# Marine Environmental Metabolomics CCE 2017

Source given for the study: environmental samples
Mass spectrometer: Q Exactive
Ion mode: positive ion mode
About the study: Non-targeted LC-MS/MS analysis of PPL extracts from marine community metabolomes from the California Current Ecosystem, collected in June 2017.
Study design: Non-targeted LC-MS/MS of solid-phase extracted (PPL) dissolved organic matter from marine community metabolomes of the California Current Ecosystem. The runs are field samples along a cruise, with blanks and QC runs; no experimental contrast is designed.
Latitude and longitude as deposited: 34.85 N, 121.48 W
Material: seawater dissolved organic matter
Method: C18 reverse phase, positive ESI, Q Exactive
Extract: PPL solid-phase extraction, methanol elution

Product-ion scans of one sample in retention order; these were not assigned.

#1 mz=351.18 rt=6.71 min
95.0857 264
119.0857 268
145.1014 282
157.1012 256
159.1172 328
171.1167 264
185.1329 275
241.1590 320
245.1534 310
259.1692 286
269.1539 331
273.1488 302
287.1638 811
305.1382 254
305.1740 370
315.1587 429
333.1696 727
351.1796 999

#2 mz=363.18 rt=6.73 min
107.0856 146
145.1013 148
157.1015 146
171.1171 143
173.0961 139
211.1483 141
215.1081 140
239.1435 142
257.1534 197
271.1692 183
281.1535 180
285.1485 245
299.1640 357
303.1586 185
317.1753 269
327.1593 310
345.1706 734
363.1797 999

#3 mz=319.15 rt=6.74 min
105.0702 152
107.0858 144
145.1013 146
157.1014 179
159.1169 132
171.1170 161
185.1330 139
213.1280 210
227.1434 181
255.1380 210
259.1313 153
273.1487 298
273.1852 132
283.1362 151
283.1649 148
301.1433 339
301.1796 245
319.1530 999

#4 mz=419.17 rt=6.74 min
93.0700 75
95.0856 76
107.0858 98
109.0649 84
119.0857 136
121.1014 92
133.1015 78
145.1016 94
171.1172 83
309.1476 85
337.1792 82
355.1615 103
355.1909 118
373.1653 79
383.1871 166
401.1481 115
401.1999 187
419.1679 999

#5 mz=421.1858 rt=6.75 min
95.0857 140
107.0857 230
119.0857 167
121.1015 131
149.0963 135
163.0755 136
297.1483 159
311.1640 136
329.1752 153
339.1607 158
339.1937 153
357.1696 237
357.2086 140
375.1797 135
385.1610 197
385.2042 142
403.1732 280
421.1833 999

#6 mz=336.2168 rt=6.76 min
105.0699 172
107.0857 155
119.0854 66
124.1123 93
131.0857 52
142.1229 123
149.0968 56
262.2160 165
272.2002 263
290.1816 42
290.2112 999
300.1964 139
301.1434 49
308.2194 55
318.1751 62
318.2068 971
319.1545 72
336.2179 927

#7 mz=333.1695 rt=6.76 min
107.0857 165
119.0858 170
157.1016 144
159.1171 136
171.1171 209
227.1065 136
227.1435 190
241.1220 142
241.1590 149
255.1382 176
269.1535 288
273.1487 144
287.1640 356
297.1482 199
315.1206 179
315.1584 450
315.1955 165
333.1691 999

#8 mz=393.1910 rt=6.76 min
79.0545 238
91.0542 265
93.0700 321
107.0857 222
119.0859 290
121.1011 248
131.0857 370
145.1015 266
157.1017 221
173.0971 233
269.1537 258
311.1636 260
315.1588 274
329.1751 379
357.1702 288
375.1429 229
375.1830 435
393.1952 999

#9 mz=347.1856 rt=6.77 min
107.0857 115
119.0856 109
135.0807 110
145.1015 118
171.1172 121
187.1118 110
241.1229 116
241.1587 109
255.1387 112
255.1742 154
283.1336 109
283.1693 330
301.1434 146
301.1800 269
311.1642 308
329.1390 173
329.1750 444
347.1851 999

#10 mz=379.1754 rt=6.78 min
107.0856 165
119.0855 219
145.1013 140
171.1168 161
187.1117 138
199.1118 162
255.1377 143
269.1538 214
273.1489 168
287.1642 186
297.1481 212
301.1430 157
315.1586 348
319.1541 220
333.1702 232
343.1548 274
361.1652 395
379.1737 999

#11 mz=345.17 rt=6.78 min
81.0700 51
105.0698 54
119.0858 52
156.1022 60
157.1016 58
159.1173 53
171.1172 67
183.1173 59
187.1123 56
197.1326 57
267.1381 51
281.1534 92
285.1486 124
299.1639 138
309.1478 64
327.1591 324
327.1953 65
345.1689 999

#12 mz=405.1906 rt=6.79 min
81.0702 100
107.0856 116
109.0646 120
119.0855 121
121.1015 98
123.0804 112
135.0807 101
145.1015 105
171.1167 121
197.1331 118
199.1120 101
323.1645 99
327.1589 136
341.1755 211
359.1859 160
369.1702 128
387.1808 299
405.1899 999

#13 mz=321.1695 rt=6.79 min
107.0857 151
109.0647 148
121.1013 198
145.1015 186
157.1015 162
159.1170 231
173.0963 190
173.1327 166
187.1119 192
201.1279 162
215.1429 180
243.1382 207
257.1539 433
261.1481 231
275.1642 481
285.1488 336
303.1590 538
321.1690 999

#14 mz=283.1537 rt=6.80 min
107.0856 605
111.0805 334
113.0598 535
119.0857 256
123.0805 289
125.0962 284
163.1121 331
165.0911 246
181.0862 999
181.1218 356
205.1228 485
207.1015 300
219.1380 253
223.1327 866
225.1123 301
247.1320 362
265.1430 705
283.1544 320

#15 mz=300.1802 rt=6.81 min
107.0857 112
111.0807 50
113.0600 108
123.0807 80
125.0965 67
152.1072 57
153.0912 62
163.1120 54
177.1276 50
181.0864 216
181.1224 111
205.1224 95
207.1023 93
223.1332 374
225.1126 225
247.1329 86
265.1435 502
283.1539 999

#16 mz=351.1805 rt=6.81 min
107.0857 223
119.0855 295
145.1012 242
157.1006 226
159.1168 244
171.1172 273
227.1439 261
231.1382 221
245.1531 255
259.1329 231
259.1693 320
269.1538 331
273.1490 266
287.1640 629
305.1742 337
315.1590 468
333.1700 583
351.1800 999

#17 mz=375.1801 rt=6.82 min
107.0859 71
109.0649 66
119.0857 75
145.1015 64
157.1013 76
171.1177 77
187.1120 60
211.1118 58
283.1689 90
297.1482 61
311.1635 102
315.1582 62
329.1749 104
339.1597 97
339.1961 59
357.1316 59
357.1703 175
375.1790 999

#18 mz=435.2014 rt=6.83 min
83.0493 142
95.0493 146
95.0856 182
105.0701 179
107.0855 182
109.0649 169
119.0855 149
121.1011 147
133.1012 141
145.1016 189
157.1006 199
159.1168 161
171.1171 167
353.1761 183
371.1864 207
399.2177 142
417.1910 281
435.2078 999

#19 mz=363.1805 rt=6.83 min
93.0702 121
107.0857 169
119.0858 143
133.1012 132
145.1017 126
157.1013 119
171.1169 154
183.1168 121
243.1382 129
257.1532 200
271.1692 185
281.1532 161
285.1487 177
299.1641 360
317.1750 290
327.1594 293
345.1704 495
363.1796 999

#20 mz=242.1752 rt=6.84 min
93.0699 34
95.0857 65
107.0857 88
109.0649 60
111.0442 518
125.0598 113
135.0806 62
135.1170 159
139.0756 35
145.1014 129
153.1276 41
163.1119 216
164.1070 39
181.1225 999
206.1542 69
224.1649 75
242.1740 83

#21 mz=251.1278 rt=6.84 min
83.0493 406
95.0493 631
107.0854 262
119.0857 275
131.0858 259
133.1013 242
135.0805 247
145.1014 344
159.1170 464
163.1116 252
177.1274 522
187.1119 334
191.1064 357
195.1014 267
205.1227 999
233.1178 409
233.1538 390
251.1274 969

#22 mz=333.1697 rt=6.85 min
105.0700 136
133.1013 129
145.1013 148
157.1015 167
159.1172 116
171.1166 163
185.1325 120
213.1273 137
227.1431 148
241.1226 139
241.1592 174
255.1382 146
269.1540 250
273.1488 139
287.1644 317
297.1478 149
315.1590 342
333.1687 999

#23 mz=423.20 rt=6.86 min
95.0492 295
95.0856 295
109.0651 286
119.0858 330
121.1013 279
159.0808 294
161.0963 298
171.1172 275
197.0962 289
225.0922 786
229.1225 280
327.1587 321
359.1480 291
359.1864 375
377.1982 275
387.1829 380
405.1940 346
423.2051 999

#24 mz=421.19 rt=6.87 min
107.0857 515
109.0651 415
119.0858 548
133.1013 406
157.1016 496
171.1174 475
215.1074 406
227.1071 405
297.1483 443
311.1643 491
339.1656 479
339.1932 464
343.1549 497
357.1682 679
375.1829 461
385.1576 575
385.2071 501
403.1731 999

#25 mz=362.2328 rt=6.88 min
93.0700 425
95.0856 192
107.0856 256
111.0805 163
119.0858 179
121.1012 190
136.1122 409
147.0806 182
149.0962 172
150.1280 178
161.0963 186
162.1281 248
174.1279 182
178.1228 452
189.0911 151
206.1543 300
344.2227 507
362.2339 999

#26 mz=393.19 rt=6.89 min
93.0701 191
107.0858 191
109.0650 198
119.0857 215
121.1016 183
145.1015 178
157.1016 243
159.1169 196
171.1167 218
269.1545 223
283.1696 192
311.1636 206
315.1583 237
329.1748 304
347.1855 194
357.1697 273
375.1809 448
393.1906 999

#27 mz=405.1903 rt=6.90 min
93.0700 90
105.0699 89
107.0858 93
109.0650 99
119.0855 127
133.1013 101
187.1114 95
281.1540 105
313.1799 92
323.1631 101
327.1598 103
341.1750 190
345.1692 91
359.1861 142
369.1696 155
387.1785 262
387.2189 96
405.1898 999

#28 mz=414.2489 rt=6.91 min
83.0493 331
95.0492 303
95.0857 267
97.0649 160
109.0649 244
123.0806 216
125.0599 335
137.0963 223
139.1119 236
140.1071 163
143.0705 470
165.0913 563
183.1018 999
201.1122 381
207.1016 175
214.1439 268
285.1849 213
303.1953 166

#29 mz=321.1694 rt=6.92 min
81.0701 91
83.0858 111
93.0700 256
95.0492 184
95.0856 156
97.0649 189
109.0650 140
111.0806 420
119.0857 103
121.0650 112
139.0755 999
145.1014 114
157.0863 812
165.0912 136
257.1540 110
275.1646 85
303.1591 146
321.1693 236

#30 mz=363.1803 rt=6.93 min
109.0650 114
145.1014 127
157.1011 136
197.1326 113
211.1476 107
229.1222 108
239.1432 129
243.1379 109
257.1529 151
271.1694 187
281.1535 116
285.1487 148
299.1640 315
303.1596 115
317.1750 237
327.1594 201
345.1700 387
363.1794 999

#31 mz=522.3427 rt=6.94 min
93.0702 31
95.0492 13
95.0858 16
105.0701 18
109.0649 17
110.0966 417
121.1014 13
416.3166 68
434.3267 145
486.3234 42
504.3341 140
522.3439 999

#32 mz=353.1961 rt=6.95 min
93.0699 231
95.0494 192
95.0856 190
97.0649 230
109.0648 189
111.0806 399
119.0859 149
121.0648 135
121.1014 123
139.0755 999
157.0864 939
161.0963 135
165.0912 198
187.1121 158
229.1220 124
289.1794 143
317.1747 140
335.1481 196

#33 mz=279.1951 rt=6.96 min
93.0700 511
95.0855 556
107.0856 585
119.0857 593
121.1012 491
137.0963 520
145.1014 515
149.0963 745
159.1170 638
167.1067 817
173.0961 498
173.1330 526
215.1439 484
219.1384 547
233.1534 612
243.1382 495
261.1489 999
261.1963 490

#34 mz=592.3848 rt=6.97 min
122.0964 88
140.1071 796
532.3634 39
574.3759 121
592.3859 999

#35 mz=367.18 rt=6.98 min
133.1013 527
135.0807 466
145.1014 480
159.1168 545
173.0967 473
173.1327 474
229.1234 584
285.1485 559
303.1587 677
303.1954 478
307.1523 606
321.1717 505
322.2019 767
331.1535 629
331.1913 573
349.1655 859
349.2020 491
367.1777 999

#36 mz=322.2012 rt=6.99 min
95.0856 18
107.0857 18
121.0649 128
121.1013 18
124.0760 85
138.0914 40
139.0754 18
220.1328 46
222.1492 21
262.1500 19
276.1658 23
286.1508 24
286.1812 44
304.1587 29
304.1904 250
305.1381 19
305.1746 19
322.2017 999

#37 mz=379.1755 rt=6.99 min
107.0855 174
119.0859 156
123.0811 153
173.0965 140
241.1235 144
255.1386 159
269.1537 240
283.1328 152
287.1642 180
297.1480 207
301.1429 164
315.1587 329
319.1543 178
333.1698 261
343.1541 248
343.1913 179
361.1647 450
379.1736 999

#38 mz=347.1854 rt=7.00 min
105.0700 128
135.0806 119
145.1015 151
157.1012 138
159.1162 117
171.1171 168
213.1281 122
255.1385 123
255.1739 161
269.1541 145
283.1692 279
287.1643 150
301.1431 194
301.1797 229
311.1642 180
329.1380 153
329.1747 412
347.1847 999

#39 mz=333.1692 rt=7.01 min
107.0854 138
133.1014 137
145.1017 145
157.1017 151
171.1172 182
183.1167 116
185.1333 127
197.1332 118
227.1440 133
241.1593 179
255.1379 151
259.1692 129
269.1538 270
287.1643 633
297.1484 187
315.1589 383
315.1964 152
333.1687 999

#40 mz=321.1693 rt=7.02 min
107.0857 190
109.0652 168
119.0857 180
133.1013 163
145.1014 159
157.1016 175
159.1172 195
187.1122 178
201.1273 186
215.1428 194
229.1227 172
243.1382 229
257.1538 378
261.1479 234
275.1644 280
285.1487 270
303.1589 531
321.1689 999

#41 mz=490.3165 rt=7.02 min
93.0700 40
110.0965 786
416.3165 92
454.2952 27
462.3218 25
472.3062 382
490.3169 999

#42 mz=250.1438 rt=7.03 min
94.0650 11
95.0858 12
97.0649 132
107.0855 10
119.0858 10
133.1012 10
134.0965 83
162.0913 81
162.1279 60
172.1122 33
176.1074 30
190.1227 302
191.1302 38
218.1178 23
232.1356 37
250.1440 999

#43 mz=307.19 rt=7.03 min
125.0964 141
141.0546 155
145.1012 139
151.0756 441
159.1170 159
165.0914 148
187.1120 156
189.1277 182
205.1221 163
207.1380 195
231.1384 487
243.1385 169
249.1487 329
261.1485 155
263.1619 278
289.1436 210
289.1800 300
307.1900 999

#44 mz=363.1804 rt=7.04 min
93.0699 135
107.0857 140
119.0858 139
121.1012 128
133.1010 133
145.1017 137
157.1016 148
159.1171 139
161.0962 130
257.1539 145
271.1695 172
281.1537 162
285.1483 130
299.1640 392
317.1749 311
327.1592 264
345.1704 483
363.1794 999

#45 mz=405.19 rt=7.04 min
93.0702 98
95.0493 93
95.0857 127
107.0856 115
119.0856 133
133.1015 96
135.0807 111
143.0860 89
145.1016 96
161.0965 97
171.1171 95
327.1590 115
341.1749 185
341.2123 101
359.1855 141
369.1674 145
387.1800 235
405.1894 999

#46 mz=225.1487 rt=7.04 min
81.0701 57
85.0649 80
95.0857 81
99.0442 87
107.0856 143
109.1013 999
113.0597 68
119.0857 77
121.1013 184
123.0804 58
131.0856 71
147.1170 217
149.0963 293
161.1327 86
165.1277 125
189.1275 155
207.1381 209
225.1485 325

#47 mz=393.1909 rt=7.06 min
95.0493 163
121.1013 161
123.0810 166
143.0863 162
145.1010 160
157.1017 173
159.1169 194
269.1536 259
283.1695 167
297.1481 187
311.1642 217
315.1585 171
329.1749 342
347.1871 230
357.1673 246
375.1371 180
375.1805 409
393.1898 999

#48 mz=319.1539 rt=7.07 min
95.0493 206
97.0648 165
109.0650 193
119.0858 187
145.1012 145
155.0704 153
157.1014 164
165.0913 197
171.1171 190
199.1120 157
213.1276 154
227.1431 142
241.1235 144
255.1379 198
273.1486 261
301.1433 372
301.1795 351
319.1528 999

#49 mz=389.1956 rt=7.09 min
93.0700 110
107.0857 105
119.0858 129
133.1013 89
157.1018 95
171.1168 85
173.0968 77
209.1333 79
283.1687 112
297.1846 102
325.1794 187
329.1745 82
343.1540 86
343.1913 114
353.1751 124
371.1476 78
371.1853 249
389.1956 999

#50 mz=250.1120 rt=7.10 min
134.0463 41
182.0498 999
194.0497 156
250.1122 566

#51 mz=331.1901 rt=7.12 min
107.0857 146
147.0804 141
157.1018 147
161.0963 137
171.1170 140
183.1172 146
185.1329 133
201.1273 149
225.1277 138
229.1227 200
231.1385 222
257.1168 133
271.1683 174
285.1487 163
285.1848 307
313.1437 135
313.1797 394
331.1898 999

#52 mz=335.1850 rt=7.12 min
107.0858 275
109.0649 245
119.0857 247
145.1015 287
159.1167 288
173.0964 264
187.1123 256
229.1229 250
243.1384 285
257.1533 310
271.1333 284
271.1693 521
289.1434 386
289.1794 361
299.1641 349
317.1376 444
317.1749 582
335.1845 999

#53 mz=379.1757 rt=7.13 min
107.0856 217
121.1012 182
157.1015 182
159.1178 198
203.1075 188
227.1433 190
255.1397 180
273.1485 201
287.1645 225
297.1483 190
301.1431 181
315.1585 381
319.1527 189
333.1702 213
343.1534 268
343.1915 195
361.1647 323
379.1736 999

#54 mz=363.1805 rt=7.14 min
95.0856 120
157.1016 120
159.1172 110
171.1166 100
183.1168 109
197.1328 105
239.1438 108
253.1589 107
257.1539 113
271.1695 172
281.1536 115
285.1484 139
299.1642 335
303.1588 153
317.1751 261
327.1595 183
345.1700 374
363.1795 999

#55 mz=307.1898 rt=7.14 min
109.0649 170
133.1015 172
141.0550 197
145.1013 219
151.0756 406
173.0962 166
187.1120 177
189.1277 205
207.1381 167
229.1227 163
231.1382 446
233.1176 210
249.1487 337
261.1493 161
271.1694 201
289.1440 240
289.1798 464
307.1899 999

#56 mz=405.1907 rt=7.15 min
81.0702 102
95.0857 114
107.0858 108
109.1014 114
119.0855 151
131.0858 95
133.1015 106
135.0806 114
145.1015 105
157.1015 112
171.1172 98
281.1529 113
341.1761 215
359.1858 135
369.1693 116
373.1661 127
387.1798 274
405.1896 999

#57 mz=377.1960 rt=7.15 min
95.0854 178
107.0858 174
119.0859 184
157.1014 203
171.1171 214
183.1167 171
239.1434 171
285.1485 207
285.1845 174
299.1640 236
313.1430 234
313.1800 309
331.1539 254
331.1907 187
341.1759 286
359.1478 198
359.1861 658
377.1953 999

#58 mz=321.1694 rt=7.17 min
95.0856 189
107.0857 200
119.0855 208
121.1013 198
139.0756 235
149.0963 191
159.1172 215
161.0963 239
201.1278 197
215.1438 206
229.1590 201
243.1381 241
257.1536 399
261.1476 241
275.1643 374
285.1486 297
303.1590 566
321.1686 999

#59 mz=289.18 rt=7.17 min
85.0650 133
135.0807 128
163.1120 93
171.1171 112
173.0966 100
175.0757 118
185.1327 136
187.1120 178
189.1275 191
201.1273 105
205.1226 165
213.1277 254
219.1383 155
229.1579 249
231.1383 837
247.1679 96
271.1691 378
289.1794 999

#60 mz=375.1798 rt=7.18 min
93.0702 71
107.0857 77
135.0806 72
157.1016 67
171.1174 73
173.0969 66
183.1166 83
209.1329 71
251.1434 68
269.1542 82
283.1697 75
311.1639 116
315.1590 89
329.1750 147
339.1590 93
357.1702 203
357.2074 91
375.1788 999

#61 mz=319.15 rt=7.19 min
119.0858 121
145.1017 116
157.1013 133
159.1174 151
171.1171 156
173.0960 108
185.1328 123
191.1430 268
213.1273 126
227.1441 135
255.1381 141
259.1321 136
273.1488 185
273.1851 183
283.1691 150
301.1432 240
301.1797 280
319.1526 999

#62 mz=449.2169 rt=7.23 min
91.0544 528
93.0701 576
95.0856 593
107.0857 999
109.0650 663
109.1016 537
121.1013 604
123.0803 659
131.0856 671
133.1016 684
135.0807 599
145.1015 742
161.0960 743
227.1075 511
385.2020 621
413.1960 783
431.2082 774
447.3473 737

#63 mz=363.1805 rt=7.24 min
93.0700 143
107.0857 173
119.0859 193
157.1015 172
159.1171 152
171.1169 159
183.1174 147
225.1289 134
243.1379 142
257.1539 177
271.1692 215
285.1485 171
299.1638 335
303.1584 138
317.1748 283
327.1588 282
345.1701 487
363.1792 999

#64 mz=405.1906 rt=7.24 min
95.0857 77
105.0700 72
109.0650 92
109.1013 78
119.0858 87
133.1012 84
157.1018 79
159.1171 82
183.1176 78
281.1537 76
299.1640 87
323.1652 75
327.1598 77
341.1761 111
359.1857 77
369.1668 111
387.1805 206
405.1895 999

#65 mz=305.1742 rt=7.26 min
107.0856 147
109.0651 176
145.1013 142
151.0758 150
157.1012 142
159.1170 197
161.0963 172
171.1170 155
173.0965 217
185.1326 157
199.1484 161
227.1437 169
241.1589 140
245.1539 233
259.1695 270
269.1538 192
287.1644 461
305.1728 999

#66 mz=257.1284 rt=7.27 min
95.0860 55
161.0971 56
179.1079 58
184.1124 78
197.0827 77
200.0944 128
201.1393 90
211.1497 55
212.1074 189
213.0677 56
214.1116 55
228.0893 417
229.0986 375
229.1342 620
240.1019 63
241.0967 88
242.1055 618
257.1299 999

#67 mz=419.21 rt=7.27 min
95.0856 272
105.0701 202
107.0857 265
109.1015 244
119.0858 217
145.1015 269
147.0808 223
159.1172 202
161.0963 265
197.1325 213
313.1801 215
355.1915 302
373.1646 222
383.1854 264
387.1439 206
401.1557 196
401.1964 428
419.2081 999

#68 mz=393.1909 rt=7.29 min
105.0700 167
107.0856 213
121.1015 201
133.1011 225
145.1020 194
149.0962 211
157.1016 173
171.1174 208
185.1320 229
194.1541 390
269.1538 175
315.1587 195
329.1753 258
347.1875 172
357.1702 252
361.2486 317
375.1802 442
393.1883 999

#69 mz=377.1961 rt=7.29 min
105.0699 134
107.0855 144
119.0856 130
133.1013 142
145.1012 129
159.1169 147
171.1174 139
225.1282 133
229.1231 155
253.1596 147
271.1691 134
313.1433 138
313.1792 233
331.1539 160
341.1758 199
359.1505 203
359.1863 334
377.1951 999

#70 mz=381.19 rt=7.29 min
105.0700 353
107.0854 380
109.0652 399
119.0857 360
121.1011 414
123.0805 330
133.1012 351
135.0807 340
157.1013 363
161.0963 325
285.1484 341
299.1646 536
303.1596 430
317.1746 523
335.1860 408
345.1706 516
363.1821 661
381.1948 999

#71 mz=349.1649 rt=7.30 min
107.0860 132
119.0857 143
133.1013 154
157.1012 164
159.1173 164
171.1169 186
211.1121 123
229.1226 186
243.1377 178
257.1543 184
285.1485 227
285.1852 200
303.1590 252
313.1432 150
313.1797 225
331.1538 313
331.1910 265
349.1634 999

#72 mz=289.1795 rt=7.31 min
119.0861 105
145.1012 163
157.1015 128
159.1174 124
171.1169 170
173.0961 128
183.1172 135
185.1328 250
187.1120 110
211.1481 105
213.1275 258
226.1803 149
229.1590 997
231.1384 106
243.1749 123
253.1587 121
271.1695 350
289.1798 999

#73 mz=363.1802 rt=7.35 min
107.0856 138
119.0855 138
171.1169 127
183.1174 131
187.1119 130
211.1478 118
239.1440 122
257.1535 175
271.1696 179
281.1537 132
285.1487 123
299.1640 305
303.1583 130
317.1749 287
327.1588 197
345.1698 390
345.2069 126
363.1791 999

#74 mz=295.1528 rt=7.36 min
107.0858 73
109.1009 61
119.0855 99
133.1013 90
145.1013 83
147.0803 60
157.1017 65
171.1169 92
175.1123 84
189.1280 99
217.1226 103
231.1383 137
235.1329 149
249.1471 105
259.1322 103
263.1263 92
277.1430 154
295.1512 999
